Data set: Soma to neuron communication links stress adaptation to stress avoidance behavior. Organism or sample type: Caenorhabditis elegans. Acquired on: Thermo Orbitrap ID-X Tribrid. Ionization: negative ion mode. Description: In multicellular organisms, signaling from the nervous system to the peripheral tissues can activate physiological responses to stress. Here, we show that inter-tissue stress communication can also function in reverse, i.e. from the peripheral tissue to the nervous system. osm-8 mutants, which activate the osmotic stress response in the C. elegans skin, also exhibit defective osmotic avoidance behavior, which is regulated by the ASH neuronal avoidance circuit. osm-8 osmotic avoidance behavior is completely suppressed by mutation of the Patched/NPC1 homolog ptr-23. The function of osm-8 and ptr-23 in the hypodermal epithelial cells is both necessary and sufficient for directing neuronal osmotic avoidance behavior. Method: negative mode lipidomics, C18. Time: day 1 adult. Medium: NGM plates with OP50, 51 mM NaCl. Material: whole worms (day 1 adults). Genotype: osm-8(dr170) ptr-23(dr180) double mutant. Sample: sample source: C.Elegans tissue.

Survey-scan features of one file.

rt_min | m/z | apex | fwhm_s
8.60 | 648.445 | 1.1e5 | 8
8.60 | 758.497 | 7.8e4 | 8
8.60 | 369.228 | 5.2e4 | 24
8.60 | 253.181 | 5.0e4 | 99
8.60 | 457.317 | 4.8e4 | 23
8.62 | 709.480 | 1.2e5 | 15
8.62 | 882.547 | 8.9e4 | 9
8.62 | 327.108 | 4.3e4 | 15
8.65 | 796.512 | 1.6e5 | 12
8.65 | 672.460 | 1.4e5 | 9
8.65 | 631.436 | 5.9e4 | 6
8.65 | 459.187 | 4.0e4 | 17
8.67 | 839.440 | 1.4e5 | 9
8.67 | 367.358 | 8.9e4 | 49
8.67 | 778.501 | 6.6e4 | 6
8.70 | 721.481 | 1.2e5 | 9
8.70 | 671.465 | 8.7e4 | 8
8.70 | 587.307 | 4.4e4 | 12
8.70 | 289.992 | 4.1e4 | 75
8.72 | 710.475 | 2.8e5 | 9
8.72 | 258.106 | 5.4e4 | 130
8.75 | 476.258 | 4.7e4 | 14
8.77 | 946.577 | 1.2e5 | 9
8.77 | 759.497 | 8.0e4 | 14
8.77 | 551.307 | 4.7e4 | 37
8.80 | 637.254 | 2.4e5 | 11
8.80 | 933.566 | 1.5e5 | 17
8.80 | 859.532 | 1.2e5 | 6
8.80 | 479.374 | 9.4e4 | 24
8.80 | 645.295 | 8.5e4 | 14
8.80 | 475.291 | 7.0e4 | 99
8.80 | 413.254 | 6.9e4 | 193
8.80 | 397.295 | 6.1e4 | 52
8.80 | 349.186 | 5.3e4 | 165
8.80 | 485.312 | 4.3e4 | 27
8.80 | 497.348 | 4.1e4 | 8
8.80 | 305.248 | 4.1e4 | 27
8.80 | 551.271 | 4.1e4 | 34
8.80 | 497.384 | 3.9e4 | 26
8.82 | 577.233 | 2.9e5 | 11
